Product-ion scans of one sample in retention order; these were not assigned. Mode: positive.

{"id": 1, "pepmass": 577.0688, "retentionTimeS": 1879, "productMz": [97.0964, 109.1025, 111.1170, 117.0879, 133.0855, 134.0869, 265.1606, 283.2675, 309.1881, 327.2003, 339.3177, 353.2209, 371.2273, 383.3506, 397.2393, 415.2527, 503.3089, 575.3965], "intensity": [21, 18, 34, 34, 100, 17, 32, 21, 41, 16, 33, 23, 17, 25, 25, 28, 25, 26]}

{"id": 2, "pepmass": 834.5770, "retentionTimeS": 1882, "productMz": [97.1018, 109.0993, 111.1196, 117.0887, 133.0835, 265.1619, 309.1902, 339.3253, 340.3233, 353.2181, 383.3479, 701.4199, 755.5286, 826.0499, 826.5638, 827.0674, 827.5579, 834.5726], "intensity": [7, 9, 7, 9, 35, 7, 10, 10, 8, 8, 10, 9, 10, 8, 29, 28, 15, 100]}

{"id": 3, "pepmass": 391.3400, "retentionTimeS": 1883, "productMz": [101.0561, 105.0385, 108.0412, 109.0579, 116.0482, 121.0196, 122.0533, 126.0444, 136.0719, 260.1830, 273.2164, 284.2643, 301.2890, 307.2004, 326.2934, 347.2944, 356.2180, 375.3074], "intensity": [20, 17, 98, 28, 26, 17, 16, 21, 100, 25, 18, 29, 20, 17, 17, 20, 23, 23]}

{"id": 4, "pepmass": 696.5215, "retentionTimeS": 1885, "productMz": [297.2747, 309.2766, 310.2813, 679.4926, 680.4952, 696.5202], "intensity": [6, 100, 24, 26, 12, 47]}

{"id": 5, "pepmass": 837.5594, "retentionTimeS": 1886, "productMz": [107.0839, 113.0538, 117.0816, 131.0655, 133.0795, 151.1244, 272.7027, 298.1567, 322.1811, 452.2318, 472.1403, 508.2779, 527.3996, 604.3764, 638.4964, 658.6331, 758.5146, 759.5151], "intensity": [63, 66, 100, 65, 100, 71, 70, 61, 61, 62, 61, 62, 61, 71, 65, 65, 65, 75]}

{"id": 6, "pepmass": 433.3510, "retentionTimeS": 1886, "productMz": [97.0590, 107.0789, 133.1008, 277.1967, 283.2596, 291.2064, 292.1942, 295.2278, 296.2244, 297.2858, 365.3160, 371.2189, 390.2959, 394.3064, 398.3313, 415.2492, 417.3048, 431.3405], "intensity": [9, 12, 10, 13, 100, 11, 10, 22, 19, 14, 21, 10, 9, 18, 9, 26, 10, 12]}

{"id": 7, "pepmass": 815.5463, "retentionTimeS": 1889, "productMz": [109.0938, 131.0608, 247.8109, 254.1405, 349.1654, 357.7624, 375.1912, 380.7692, 393.1882, 421.2387, 427.2507, 595.3179, 725.5074, 734.0124, 745.4313, 773.5254, 790.4308, 800.6104], "intensity": [50, 54, 49, 72, 64, 82, 53, 59, 100, 57, 50, 54, 60, 61, 57, 52, 81, 51]}

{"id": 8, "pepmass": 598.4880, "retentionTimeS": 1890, "productMz": [111.1122, 117.0871, 131.1013, 257.2448, 265.1622, 301.2720, 302.2713, 323.2013, 345.2923, 411.3579, 412.3594, 415.2557, 433.3533, 451.3604, 491.3918, 492.3908, 581.4609, 598.4851], "intensity": [1, 2, 1, 1, 1, 11, 2, 2, 2, 3, 1, 1, 1, 2, 2, 1, 1, 100]}

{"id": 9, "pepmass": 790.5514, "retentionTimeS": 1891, "productMz": [109.0990, 117.0864, 133.0837, 309.1862, 317.7023, 339.3228, 353.2134, 354.7790, 376.7961, 383.3479, 656.9054, 657.4088, 782.0259, 782.5330, 783.0349, 783.5342, 784.5083, 790.5492], "intensity": [6, 6, 16, 6, 5, 7, 4, 9, 6, 10, 5, 4, 20, 19, 17, 6, 4, 100]}

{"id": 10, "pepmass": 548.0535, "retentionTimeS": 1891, "productMz": [95.0799, 133.0827, 283.1707, 296.3372, 298.3492, 302.1575, 305.1549, 309.1960, 310.1881, 349.1783, 353.2091, 371.2218, 383.3420, 459.2807, 530.4191, 531.4095, 545.3332, 546.3932], "intensity": [24, 100, 22, 20, 41, 21, 25, 20, 26, 19, 23, 36, 32, 39, 22, 34, 20, 46]}

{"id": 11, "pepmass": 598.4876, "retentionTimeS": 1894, "productMz": [97.0999, 117.0888, 131.1031, 133.0852, 257.2456, 265.1594, 301.2705, 302.2755, 323.2021, 345.2982, 411.3528, 433.3444, 451.3632, 452.3614, 491.3906, 492.3910, 581.4540, 598.4849], "intensity": [1, 2, 1, 1, 1, 1, 10, 2, 2, 1, 1, 1, 2, 1, 2, 1, 1, 100]}

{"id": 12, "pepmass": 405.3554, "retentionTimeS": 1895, "productMz": [96.0370, 99.0284, 103.0759, 126.0370, 130.1501, 137.0399, 140.0685, 151.1027, 280.1672, 281.2453, 283.2620, 284.0506, 284.2525, 288.2600, 299.2566, 359.3414, 371.3247, 375.6609], "intensity": [18, 16, 35, 21, 20, 18, 18, 32, 21, 17, 100, 18, 26, 17, 35, 17, 21, 24]}

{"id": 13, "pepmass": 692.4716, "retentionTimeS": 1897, "productMz": [117.0879, 133.0842, 177.1119, 265.1637, 309.1883, 313.3064, 353.2159, 357.3352, 569.3506, 680.9713, 681.4763, 681.9756, 682.4760, 683.4504, 689.4865, 689.9904, 690.4894, 692.4679], "intensity": [25, 100, 11, 12, 13, 31, 11, 23, 13, 19, 52, 23, 13, 10, 34, 81, 39, 27]}

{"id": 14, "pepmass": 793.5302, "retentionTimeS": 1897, "productMz": [101.0535, 107.0922, 109.0990, 130.0379, 133.0912, 264.1645, 306.7139, 339.3272, 349.1751, 373.2047, 401.2664, 408.7491, 437.2261, 525.2808, 573.4215, 605.5467, 606.5400, 764.4558], "intensity": [54, 39, 79, 51, 40, 40, 46, 44, 100, 43, 42, 39, 48, 53, 46, 91, 81, 42]}

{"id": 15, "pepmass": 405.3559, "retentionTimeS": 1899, "productMz": [105.0681, 107.0859, 112.1130, 117.1001, 121.0570, 122.9975, 129.0412, 263.2343, 271.2594, 281.2330, 283.2734, 284.2639, 299.2643, 358.1876, 386.2986, 387.3063, 390.2969, 403.3086], "intensity": [34, 65, 69, 53, 42, 29, 31, 35, 66, 39, 76, 34, 31, 34, 43, 57, 70, 100]}

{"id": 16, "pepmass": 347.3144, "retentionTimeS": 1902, "productMz": [100.9545, 101.0605, 109.0780, 116.0524, 118.0716, 121.0966, 122.0901, 131.1378, 133.0800, 147.0945, 291.2856, 302.2062, 313.2946, 315.2971, 322.3591, 327.6502, 329.2711, 330.2366], "intensity": [69, 71, 85, 100, 97, 86, 59, 86, 51, 78, 86, 71, 68, 46, 78, 47, 66, 95]}

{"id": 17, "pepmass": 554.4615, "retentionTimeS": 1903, "productMz": [111.1152, 117.0881, 131.1027, 133.0853, 257.2473, 279.1754, 301.2718, 302.2754, 389.3227, 407.3314, 447.3621, 537.4313, 554.4604], "intensity": [2, 5, 2, 3, 2, 3, 32, 5, 2, 4, 5, 2, 100]}

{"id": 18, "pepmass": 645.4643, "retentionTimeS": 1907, "productMz": [117.0912, 133.0845, 265.1643, 295.6886, 309.1902, 313.3082, 314.3119, 341.7759, 353.2178, 357.3334, 358.3381, 397.2411, 516.3119, 524.8242, 525.3201, 636.9448, 637.4449, 645.4581], "intensity": [26, 100, 27, 13, 25, 57, 14, 17, 23, 45, 13, 17, 14, 19, 13, 37, 33, 48]}

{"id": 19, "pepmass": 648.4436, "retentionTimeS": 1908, "productMz": [117.0879, 131.0678, 133.0842, 134.0871, 177.1125, 265.1609, 309.1877, 313.3076, 314.3142, 353.2137, 357.3338, 636.9460, 637.4475, 637.9463, 645.4611, 645.9628, 646.4648, 648.4397], "intensity": [22, 8, 100, 10, 15, 9, 8, 22, 7, 9, 16, 11, 20, 8, 10, 21, 7, 8]}

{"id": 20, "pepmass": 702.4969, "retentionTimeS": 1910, "productMz": [109.1025, 111.1148, 117.0869, 133.0827, 265.1643, 295.6873, 309.1867, 339.3241, 353.2208, 354.7779, 383.3509, 397.2397, 568.8449, 693.9828, 694.4815, 694.9908, 696.4493, 702.4949], "intensity": [11, 11, 16, 46, 11, 16, 14, 33, 10, 11, 21, 13, 15, 59, 44, 21, 12, 100]}

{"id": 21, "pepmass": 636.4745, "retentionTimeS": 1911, "productMz": [115.0756, 117.0882, 133.0788, 262.1935, 283.2592, 284.2644, 291.2130, 292.2233, 309.2180, 311.2923, 312.2975, 349.2554, 367.2647, 407.2992, 465.3357, 466.3362, 523.4018, 634.4543], "intensity": [10, 56, 16, 16, 68, 12, 40, 9, 10, 100, 10, 36, 14, 47, 21, 11, 10, 13]}

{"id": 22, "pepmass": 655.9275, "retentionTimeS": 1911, "productMz": [117.0853, 133.0875, 284.1427, 291.2117, 297.2722, 306.1551, 309.1967, 309.2647, 310.2680, 313.3009, 352.2453, 353.2497, 357.3312, 407.2991, 459.2856, 639.5007, 653.4778, 655.9277], "intensity": [100, 84, 85, 86, 55, 60, 55, 53, 51, 83, 64, 49, 58, 83, 57, 84, 58, 61]}

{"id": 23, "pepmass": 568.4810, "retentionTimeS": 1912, "productMz": [117.0863, 297.2820, 301.2723, 302.2775, 319.2960, 359.3110, 360.3246, 371.2338, 551.4478, 552.4492, 566.6201, 568.4757], "intensity": [6, 5, 100, 17, 4, 22, 4, 5, 14, 8, 8, 15]}

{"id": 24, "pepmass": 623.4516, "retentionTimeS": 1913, "productMz": [89.0544, 117.0920, 133.0842, 177.1125, 265.1630, 309.1881, 313.3080, 314.3131, 341.7761, 353.2161, 357.3326, 397.2398, 441.2688, 494.2969, 502.8108, 614.9336, 615.4354, 623.4438], "intensity": [11, 21, 100, 13, 23, 20, 48, 13, 11, 20, 37, 20, 10, 11, 16, 24, 16, 15]}

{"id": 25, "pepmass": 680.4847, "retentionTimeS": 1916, "productMz": [95.0801, 97.0972, 109.1003, 111.1138, 117.0886, 133.0843, 265.1647, 295.6886, 309.1884, 339.3223, 383.3481, 397.2411, 546.8380, 547.3347, 671.9702, 672.4722, 672.9758, 680.4820], "intensity": [14, 17, 16, 22, 23, 100, 15, 14, 16, 32, 26, 13, 18, 15, 54, 45, 21, 74]}

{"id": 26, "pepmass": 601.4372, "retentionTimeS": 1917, "productMz": [89.0558, 117.0886, 133.0840, 134.0860, 177.1113, 265.1617, 283.1732, 309.1908, 313.3073, 314.3107, 327.1974, 353.2163, 357.3343, 397.2410, 441.2715, 472.2785, 591.3643, 592.9238], "intensity": [9, 19, 100, 7, 7, 23, 9, 21, 39, 10, 8, 18, 30, 16, 9, 15, 11, 10]}

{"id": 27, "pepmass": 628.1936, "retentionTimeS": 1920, "productMz": [281.0490, 283.0315, 285.0087, 297.0816, 299.0610, 300.0629, 355.0685, 356.0674, 357.0660, 359.0211, 371.0992, 372.0979, 373.0949, 429.0855, 430.0846, 445.1195, 446.1180, 447.1147], "intensity": [11, 6, 14, 13, 29, 7, 72, 24, 14, 7, 100, 36, 23, 17, 9, 20, 9, 6]}

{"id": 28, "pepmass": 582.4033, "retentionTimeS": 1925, "productMz": [111.1132, 117.0881, 131.0683, 133.0840, 134.0854, 265.1642, 283.1704, 309.1899, 313.3073, 314.3074, 333.1868, 353.2157, 357.3340, 377.2116, 397.2454, 421.2349, 450.2645, 547.3282], "intensity": [9, 21, 8, 100, 9, 9, 10, 14, 24, 7, 9, 11, 18, 13, 8, 8, 7, 6]}

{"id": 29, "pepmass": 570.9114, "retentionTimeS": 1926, "productMz": [111.1104, 133.0781, 271.2629, 301.2754, 302.2791, 313.2784, 315.2983, 359.3135, 371.2251, 372.2216, 377.3308, 551.4348, 552.4453, 553.3956, 555.4159, 568.4581, 568.5825, 569.3913], "intensity": [27, 18, 54, 62, 36, 19, 31, 18, 100, 21, 30, 63, 31, 19, 18, 30, 42, 62]}

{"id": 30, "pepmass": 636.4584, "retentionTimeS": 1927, "productMz": [95.0791, 97.0972, 109.0983, 111.1149, 117.0894, 133.0845, 265.1625, 309.1948, 339.3252, 353.2136, 383.3486, 397.2421, 494.3017, 502.8146, 503.3090, 627.9413, 628.4407, 636.4519], "intensity": [25, 23, 24, 29, 48, 100, 22, 15, 37, 24, 35, 20, 17, 17, 17, 31, 21, 27]}

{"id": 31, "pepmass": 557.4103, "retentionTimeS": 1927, "productMz": [89.0545, 97.0957, 111.1159, 117.0878, 133.0844, 177.1141, 265.1661, 309.1866, 313.3095, 314.3081, 327.2003, 353.2130, 357.3343, 397.2396, 428.2593, 441.2717, 503.3000, 547.3279], "intensity": [8, 7, 7, 16, 100, 7, 13, 18, 30, 7, 8, 20, 22, 14, 11, 7, 13, 16]}

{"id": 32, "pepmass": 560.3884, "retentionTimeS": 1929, "productMz": [111.1144, 117.0896, 133.0838, 134.0875, 265.1671, 283.1757, 309.1919, 313.3082, 314.3185, 327.2025, 333.1845, 353.2097, 357.3369, 377.2142, 397.2441, 421.2377, 428.2655, 547.3375], "intensity": [10, 24, 100, 9, 14, 11, 12, 31, 11, 11, 9, 16, 22, 12, 13, 9, 9, 13]}

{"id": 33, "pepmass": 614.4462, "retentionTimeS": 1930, "productMz": [109.0997, 111.1152, 117.0881, 133.0839, 265.1629, 283.1711, 285.2789, 309.1874, 339.3232, 353.2166, 371.2222, 383.3502, 397.2386, 472.2801, 591.3574, 605.9271, 606.4268, 608.3882], "intensity": [30, 39, 24, 100, 43, 17, 16, 29, 49, 33, 20, 44, 36, 29, 26, 22, 19, 18]}

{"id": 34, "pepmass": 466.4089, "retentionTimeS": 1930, "productMz": [97.0972, 111.1150, 297.2792, 301.2725, 302.2755, 319.2856, 359.3131, 360.3130, 449.3752, 466.4055], "intensity": [4, 4, 5, 100, 19, 6, 25, 7, 6, 39]}

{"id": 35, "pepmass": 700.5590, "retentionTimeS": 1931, "productMz": [117.0881, 257.2453, 301.2726, 302.2754, 309.1845, 367.2354, 477.3721, 495.3918, 496.3895, 535.4181, 683.5180, 700.5535], "intensity": [1, 1, 5, 1, 1, 1, 1, 1, 1, 1, 1, 100]}

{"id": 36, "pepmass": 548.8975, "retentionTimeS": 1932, "productMz": [101.0674, 121.0584, 130.1542, 277.1076, 296.3223, 297.3252, 298.3371, 326.1748, 335.2601, 340.2871, 353.2186, 403.2149, 506.4458, 518.4711, 531.2786, 535.4392, 546.5018, 547.3656], "intensity": [37, 17, 19, 21, 100, 28, 39, 20, 18, 17, 19, 28, 33, 17, 27, 32, 37, 49]}

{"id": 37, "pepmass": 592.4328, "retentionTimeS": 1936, "productMz": [95.0816, 97.0973, 109.0980, 111.1131, 117.0913, 133.0847, 265.1657, 309.1859, 339.3236, 353.2156, 383.3506, 397.2424, 441.2686, 450.2718, 459.2801, 485.2917, 503.3054, 547.3231], "intensity": [34, 34, 46, 36, 25, 100, 44, 51, 78, 45, 39, 38, 21, 39, 21, 23, 19, 22]}

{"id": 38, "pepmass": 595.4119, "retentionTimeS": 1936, "productMz": [95.0825, 97.0998, 109.0974, 111.1136, 117.0872, 133.0862, 265.1614, 309.1892, 327.1998, 339.3221, 349.1793, 353.2123, 383.3565, 393.2099, 397.2406, 437.2347, 547.3225, 591.3609], "intensity": [26, 21, 28, 26, 23, 100, 18, 16, 18, 28, 17, 16, 21, 17, 15, 15, 16, 16]}

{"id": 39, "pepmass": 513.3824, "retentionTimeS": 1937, "productMz": [89.0526, 111.1124, 117.0889, 133.0805, 309.1897, 313.3075, 314.3120, 327.1941, 353.2070, 357.3264, 377.2120, 384.2319, 397.2364, 415.2409, 459.2735, 471.0967, 503.3016, 511.4465], "intensity": [23, 26, 23, 88, 100, 54, 28, 30, 47, 88, 34, 31, 30, 24, 39, 48, 33, 33]}

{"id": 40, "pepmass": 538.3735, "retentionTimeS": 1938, "productMz": [117.0882, 133.0821, 298.3400, 309.1861, 536.6063], "intensity": [4, 7, 5, 5, 100]}

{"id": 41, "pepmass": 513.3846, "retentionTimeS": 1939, "productMz": [89.0532, 117.0900, 133.0827, 265.1572, 309.1842, 313.3056, 327.2050, 333.1916, 353.2156, 357.3341, 377.2206, 384.2283, 397.2506, 415.2537, 459.2784, 471.1094, 473.1023, 503.3007], "intensity": [11, 22, 100, 18, 29, 36, 19, 13, 21, 31, 12, 22, 15, 11, 14, 12, 12, 42]}

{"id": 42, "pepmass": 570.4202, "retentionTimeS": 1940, "productMz": [95.0792, 97.0964, 109.1006, 111.1139, 117.0904, 133.0839, 265.1620, 309.1897, 327.2020, 339.3241, 353.2118, 371.2297, 383.3535, 397.2422, 428.2612, 459.2857, 503.2993, 547.3270], "intensity": [25, 33, 22, 40, 20, 100, 17, 39, 19, 44, 28, 23, 41, 24, 29, 19, 18, 41]}

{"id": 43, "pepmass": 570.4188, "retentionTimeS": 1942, "productMz": [95.0816, 97.0969, 109.0990, 111.1169, 117.0891, 133.0842, 309.1879, 327.2031, 329.3017, 339.3233, 353.2136, 371.2145, 383.3501, 397.2408, 428.2549, 441.2629, 503.3018, 547.3344], "intensity": [32, 29, 20, 29, 20, 100, 29, 22, 18, 43, 37, 22, 26, 27, 26, 19, 19, 35]}

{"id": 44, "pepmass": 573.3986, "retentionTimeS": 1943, "productMz": [95.0794, 97.0964, 111.1156, 117.0879, 133.0865, 309.1927, 327.1915, 339.3258, 353.2109, 354.2178, 371.2265, 393.2150, 397.2437, 425.3219, 437.2427, 547.3287, 569.3130, 571.4100], "intensity": [36, 37, 34, 41, 100, 33, 24, 38, 25, 26, 30, 49, 32, 35, 25, 45, 46, 33]}

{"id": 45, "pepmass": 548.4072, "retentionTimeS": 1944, "productMz": [95.0822, 97.0943, 109.0998, 111.1151, 133.0852, 265.1604, 298.3438, 309.1917, 327.1967, 339.3172, 353.2156, 371.2281, 383.3462, 397.2454, 406.2437, 406.7509, 459.2745, 503.2933], "intensity": [54, 31, 52, 55, 100, 52, 52, 54, 39, 40, 67, 32, 39, 47, 46, 30, 35, 54]}

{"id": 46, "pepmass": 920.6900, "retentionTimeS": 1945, "productMz": [133.0748, 313.3097, 354.3298, 357.3367, 403.3541, 417.2448, 443.2863, 552.4619, 583.1016, 587.3279, 587.8547, 617.3811, 680.3971, 747.3890, 854.7775, 864.5994, 890.8145, 905.6679], "intensity": [26, 57, 25, 19, 37, 24, 19, 18, 26, 20, 22, 21, 19, 25, 18, 18, 21, 100]}

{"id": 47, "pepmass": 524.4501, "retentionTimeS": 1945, "productMz": [117.0853, 285.2789, 286.2790, 298.3388, 299.3506, 315.2826, 327.2035, 329.2994, 373.3312, 391.3372, 431.3715, 449.3967, 507.4225, 508.4240, 522.4442, 522.5911], "intensity": [4, 100, 13, 6, 6, 13, 9, 22, 7, 8, 13, 4, 41, 19, 8, 93]}

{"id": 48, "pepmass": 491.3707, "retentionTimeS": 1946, "productMz": [89.0525, 97.0932, 130.1597, 133.0848, 297.2674, 309.1825, 310.2592, 313.2983, 314.3083, 327.1910, 353.2251, 415.2418, 419.3686, 459.2531, 477.3619, 481.2986, 486.3291, 489.3508], "intensity": [54, 33, 32, 100, 32, 48, 35, 50, 35, 73, 39, 39, 37, 37, 31, 35, 39, 83]}

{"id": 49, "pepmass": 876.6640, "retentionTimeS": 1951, "productMz": [111.1104, 117.0946, 131.0581, 275.2594, 309.1792, 313.3069, 314.3144, 354.2149, 397.2132, 424.0869, 471.1039, 578.2202, 640.4989, 859.6506, 860.6329, 861.6227, 862.6406, 876.6605], "intensity": [17, 14, 9, 10, 15, 30, 15, 16, 11, 9, 23, 10, 10, 12, 73, 100, 26, 33]}

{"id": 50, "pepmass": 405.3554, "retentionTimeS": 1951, "productMz": [87.0417, 115.0879, 122.0529, 129.0215, 129.9422, 131.0990, 275.1559, 303.3307, 315.2884, 319.9359, 322.3942, 367.2284, 389.2366, 397.0923, 403.2307, 403.3396, 403.7536], "intensity": [62, 44, 27, 58, 8, 100, 28, 35, 32, 23, 14, 42, 36, 28, 36, 33, 22]}

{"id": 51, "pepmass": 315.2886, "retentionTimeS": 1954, "productMz": [108.0824, 271.1395, 313.2284, 313.3564], "intensity": [100, 74, 57, 79]}

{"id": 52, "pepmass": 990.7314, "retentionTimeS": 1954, "productMz": [93.0639, 97.0905, 107.0756, 120.0816, 133.0893, 137.1270, 251.9343, 277.2834, 309.1850, 336.7463, 353.2088, 384.3453, 530.3268, 776.2550, 788.9445, 973.7151, 974.7097, 990.7273], "intensity": [3, 2, 2, 2, 3, 2, 2, 3, 2, 3, 4, 2, 2, 3, 2, 4, 9, 100]}

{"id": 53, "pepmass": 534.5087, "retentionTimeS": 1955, "productMz": [130.1582, 131.1623, 298.3362], "intensity": [100, 11, 6]}

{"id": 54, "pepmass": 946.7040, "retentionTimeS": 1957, "productMz": [110.1032, 117.0884, 134.0859, 309.1908, 353.2098, 383.3385, 384.3529, 487.3185, 504.3758, 584.3593, 617.7739, 621.4731, 766.5108, 832.0729, 930.7025, 931.6899, 943.6237, 946.7145], "intensity": [32, 29, 40, 31, 27, 38, 35, 46, 34, 31, 50, 27, 27, 40, 98, 100, 27, 45]}

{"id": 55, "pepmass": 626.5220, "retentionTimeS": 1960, "productMz": [117.0848, 301.2716, 302.2770, 319.2756, 359.3129, 360.3145, 377.3246, 417.3661, 609.4863, 610.5002, 611.4858, 624.5030, 626.5128], "intensity": [5, 100, 19, 7, 21, 6, 6, 5, 20, 12, 5, 10, 41]}

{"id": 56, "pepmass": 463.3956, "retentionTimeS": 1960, "productMz": [89.0569, 95.0823, 107.0804, 268.1913, 301.2603, 315.2751, 316.2709, 319.9875, 389.3269, 402.3647, 423.1527, 424.3355, 425.4290, 427.3633, 434.3717, 435.3757, 446.3595, 461.4350], "intensity": [88, 60, 84, 76, 93, 66, 66, 71, 74, 59, 53, 62, 71, 57, 78, 100, 55, 91]}

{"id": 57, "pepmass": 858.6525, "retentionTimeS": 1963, "productMz": [97.0949, 109.0883, 111.1342, 117.0978, 132.0929, 133.0957, 265.1540, 287.1851, 293.1892, 310.1880, 340.3379, 384.3557, 770.4872, 839.7113, 841.5732, 842.6146, 843.6144, 844.6172], "intensity": [9, 10, 12, 9, 9, 11, 9, 9, 10, 10, 10, 16, 12, 9, 10, 100, 27, 22]}

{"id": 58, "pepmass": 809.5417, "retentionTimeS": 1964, "productMz": [115.0747, 123.1050, 291.1939, 299.7177, 311.3184, 357.2045, 369.3680, 403.2723, 446.4140, 506.5314, 581.3943, 625.3853, 713.4708, 714.4631, 716.5081, 747.4680, 793.6706, 809.5350], "intensity": [8, 8, 6, 8, 16, 6, 10, 8, 6, 6, 6, 11, 20, 24, 7, 8, 14, 100]}

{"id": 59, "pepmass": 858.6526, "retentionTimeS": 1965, "productMz": [109.0940, 117.0838, 130.0861, 131.0891, 133.0782, 309.2012, 340.3257, 353.2343, 383.3601, 398.2683, 441.2512, 486.2784, 530.3134, 666.5107, 841.6168, 842.6296, 843.6267, 844.6077], "intensity": [14, 9, 6, 7, 15, 7, 15, 6, 5, 8, 11, 8, 9, 7, 19, 100, 61, 14]}

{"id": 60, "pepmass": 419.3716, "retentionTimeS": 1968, "productMz": [132.0964, 277.2043, 284.2377, 295.2220, 296.2306, 315.0102, 315.2922, 336.8771, 341.2133, 344.3224, 357.3138, 358.2541, 365.3109, 383.3166, 385.4732, 390.1255], "intensity": [13, 100, 46, 36, 50, 17, 38, 36, 39, 41, 29, 29, 64, 46, 13, 15]}

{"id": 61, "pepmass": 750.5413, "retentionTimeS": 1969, "productMz": [123.1147, 133.0885, 273.1851, 287.6878, 297.0925, 309.1905, 317.2070, 339.2316, 565.4863, 670.4262, 676.9568, 713.4786, 730.0436, 746.6217, 747.1794, 747.5844, 748.5051, 750.5334], "intensity": [1, 2, 2, 2, 2, 3, 2, 2, 2, 2, 2, 3, 2, 2, 1, 7, 20, 100]}

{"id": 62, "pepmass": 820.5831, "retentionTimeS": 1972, "productMz": [290.1775, 310.2346, 329.2224, 345.1059, 379.2581, 502.4112, 551.5078, 565.3660, 580.4750, 612.1074, 769.3427, 813.4680, 815.8516, 816.5980, 817.1014, 817.3462, 817.4760, 820.5754], "intensity": [2, 4, 2, 1, 3, 2, 1, 3, 2, 1, 1, 2, 2, 2, 2, 2, 2, 100]}

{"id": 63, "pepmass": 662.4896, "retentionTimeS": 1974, "productMz": [117.0957, 660.4550, 660.9496, 662.4864], "intensity": [2, 5, 1, 100]}

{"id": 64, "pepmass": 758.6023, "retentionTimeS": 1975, "productMz": [113.0583, 117.0775, 135.1035, 257.2315, 295.6982, 301.2750, 302.2744, 319.2639, 337.2286, 345.2848, 352.9909, 449.3472, 478.3806, 495.4040, 535.4049, 636.8624, 756.5937, 758.5946], "intensity": [1, 1, 1, 1, 1, 3, 1, 1, 1, 1, 1, 1, 1, 1, 1, 1, 1, 100]}

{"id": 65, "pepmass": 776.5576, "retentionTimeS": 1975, "productMz": [139.0678, 306.0847, 326.3154, 424.0517, 453.2439, 485.6573, 487.3470, 559.1990, 567.9328, 570.4359, 607.7567, 744.4443, 749.7065, 758.6032, 768.5375, 773.3015, 775.0292, 776.5537], "intensity": [1, 1, 1, 1, 1, 1, 1, 1, 1, 1, 1, 1, 1, 1, 1, 1, 1, 100]}

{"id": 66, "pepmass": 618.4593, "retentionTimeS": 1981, "productMz": [310.1698, 313.2762, 323.2882, 358.2299, 371.2413, 378.3540, 449.2707, 469.3555, 505.1668, 559.4462, 567.3333, 578.3155, 614.2472, 615.4912, 616.4022, 616.6787, 616.8335, 618.4594], "intensity": [3, 2, 2, 2, 4, 3, 2, 3, 2, 2, 2, 3, 2, 3, 12, 4, 2, 100]}

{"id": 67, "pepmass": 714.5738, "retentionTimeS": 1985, "productMz": [117.0862, 299.2778, 301.2742, 302.2813, 323.2006, 343.3214, 345.2928, 407.3403, 451.3495, 491.3890, 621.4847, 697.5461, 712.5536, 714.5691], "intensity": [1, 1, 3, 1, 1, 1, 1, 1, 2, 1, 1, 1, 1, 100]}

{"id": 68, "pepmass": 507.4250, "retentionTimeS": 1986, "productMz": [102.1252, 105.0638, 110.0630, 119.0821, 167.1069, 267.0125, 282.2228, 324.2169, 334.3028, 391.3336, 405.3411, 406.3801, 463.4198, 464.3875, 472.4197, 473.3836, 505.3471, 505.4403], "intensity": [31, 32, 38, 41, 32, 29, 35, 31, 41, 73, 34, 48, 31, 31, 27, 28, 66, 100]}

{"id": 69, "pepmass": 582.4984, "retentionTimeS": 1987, "productMz": [258.2423, 277.7127, 279.1666, 285.2831, 286.2877, 287.3031, 298.3080, 315.2872, 316.2956, 329.2971, 330.2853, 373.3411, 391.3434, 431.3675, 449.3697, 565.4632, 566.4708, 580.4827], "intensity": [10, 8, 8, 69, 20, 8, 16, 100, 30, 32, 13, 12, 16, 31, 16, 58, 19, 15]}

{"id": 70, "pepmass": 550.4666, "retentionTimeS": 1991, "productMz": [130.1568, 133.0829, 283.1734, 296.3253, 298.3452, 299.3466, 339.3269, 383.3441, 489.4166, 533.4388, 534.4384, 535.4399], "intensity": [11, 12, 34, 5, 71, 16, 16, 7, 6, 100, 33, 7]}

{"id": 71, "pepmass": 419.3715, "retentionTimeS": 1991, "productMz": [111.1004, 120.0331, 132.9638, 236.8331, 293.7496, 295.2201, 305.9500, 314.3751, 348.3442, 366.3050, 375.3394, 401.2229, 403.3395, 404.3666, 417.1637], "intensity": [84, 89, 48, 45, 25, 75, 14, 25, 77, 100, 86, 30, 91, 93, 14]}

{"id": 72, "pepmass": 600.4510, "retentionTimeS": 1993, "productMz": [105.0645, 125.1181, 130.1605, 281.1140, 291.2508, 335.1337, 360.8968, 454.3723, 473.3123, 568.4612, 582.4247, 583.4187, 596.4274, 597.2784, 597.4531, 597.6037, 598.4656, 600.4476], "intensity": [2, 3, 4, 3, 2, 2, 2, 2, 2, 2, 2, 2, 2, 2, 2, 2, 2, 100]}

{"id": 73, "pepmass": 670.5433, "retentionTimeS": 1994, "productMz": [117.0938, 118.0902, 257.2502, 279.1673, 283.2631, 301.2746, 302.2740, 389.2563, 390.2528, 407.3346, 408.3324, 447.3693, 448.3680, 563.3760, 622.3823, 653.5159, 668.4978, 670.5401], "intensity": [3, 1, 2, 1, 1, 16, 4, 2, 1, 3, 1, 5, 2, 1, 1, 3, 1, 100]}

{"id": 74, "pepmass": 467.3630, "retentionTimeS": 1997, "productMz": [260.1377, 266.2458, 289.1455, 295.7313, 315.1976, 315.7271, 334.7184, 397.3147, 420.3838, 429.1700, 445.9033, 464.2673, 464.8982, 465.4581, 467.3682], "intensity": [1, 2, 1, 1, 1, 1, 1, 2, 1, 1, 1, 1, 1, 1, 100]}

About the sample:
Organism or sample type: Bacteria (unidentified marine isolate)
MS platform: micrOTOF-Q II
Run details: method: C18 reverse phase, ESI positive, micrOTOF-Q II; extract: ethyl acetate; material: bacterial culture extract; insecticidal activity class: C; medium: A1 liquid medium
Study: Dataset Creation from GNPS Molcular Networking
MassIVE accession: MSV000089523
